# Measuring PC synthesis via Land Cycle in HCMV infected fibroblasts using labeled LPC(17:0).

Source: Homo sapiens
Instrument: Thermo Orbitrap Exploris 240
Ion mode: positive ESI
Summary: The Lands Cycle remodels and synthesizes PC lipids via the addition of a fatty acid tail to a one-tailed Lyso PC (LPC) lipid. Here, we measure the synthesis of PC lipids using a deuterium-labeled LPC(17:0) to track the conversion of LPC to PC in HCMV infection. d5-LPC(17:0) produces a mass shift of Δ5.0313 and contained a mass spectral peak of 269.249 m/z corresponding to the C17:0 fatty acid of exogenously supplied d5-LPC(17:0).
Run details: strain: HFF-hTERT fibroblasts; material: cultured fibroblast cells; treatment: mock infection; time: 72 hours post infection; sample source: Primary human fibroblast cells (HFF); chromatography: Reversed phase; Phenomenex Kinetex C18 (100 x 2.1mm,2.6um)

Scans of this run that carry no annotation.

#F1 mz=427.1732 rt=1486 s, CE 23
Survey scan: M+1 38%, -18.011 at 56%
m/z;intensidad
76.368;139
78.583;160
86.563;144
112.505;141
130.334;134
155.516;160
250.060;165
287.140;157
427.173;999

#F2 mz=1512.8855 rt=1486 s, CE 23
m/z;intensidad
158.191;952
240.319;944
242.276;835
330.022;966
350.533;812
351.711;854
424.561;790
725.252;999
750.417;847
939.337;914
983.679;812

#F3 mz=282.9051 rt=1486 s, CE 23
m/z;intensidad
96.053;789
173.939;924
193.242;999
202.103;884

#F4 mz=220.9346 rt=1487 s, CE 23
m/z;intensidad
74.919;210
85.064;177
90.977;999
128.104;181
147.180;263
161.096;210
211.162;234

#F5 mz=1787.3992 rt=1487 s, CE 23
m/z;intensidad
262.336;939
657.613;803
778.511;999
1309.712;889

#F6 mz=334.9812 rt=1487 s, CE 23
m/z;intensidad
205.023;999
209.895;620
297.172;663
308.068;630

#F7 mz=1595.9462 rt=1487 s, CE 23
m/z;intensidad
269.429;810
300.630;797
361.380;899
372.898;752
517.077;855
647.415;750
785.689;766
795.797;851
1372.225;999
1509.496;924

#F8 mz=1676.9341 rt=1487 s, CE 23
m/z;intensidad
187.314;999
397.589;953
708.464;986

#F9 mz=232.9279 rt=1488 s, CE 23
m/z;intensidad
110.938;999
161.067;902
181.992;891
232.929;938

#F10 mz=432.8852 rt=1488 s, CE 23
m/z;intensidad
100.891;190
116.032;184
117.136;225
203.085;999
234.821;193
236.167;202
254.304;217
356.410;184
414.210;216
414.842;185

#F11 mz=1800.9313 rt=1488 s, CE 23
m/z;intensidad
150.435;504
152.248;499
165.187;468
202.089;999
304.250;462
315.375;445
372.893;482
477.241;552
493.597;542

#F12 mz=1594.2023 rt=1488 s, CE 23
m/z;intensidad
161.083;999
242.460;739
276.996;952
421.995;811
449.593;940
1235.083;881
1459.208;933
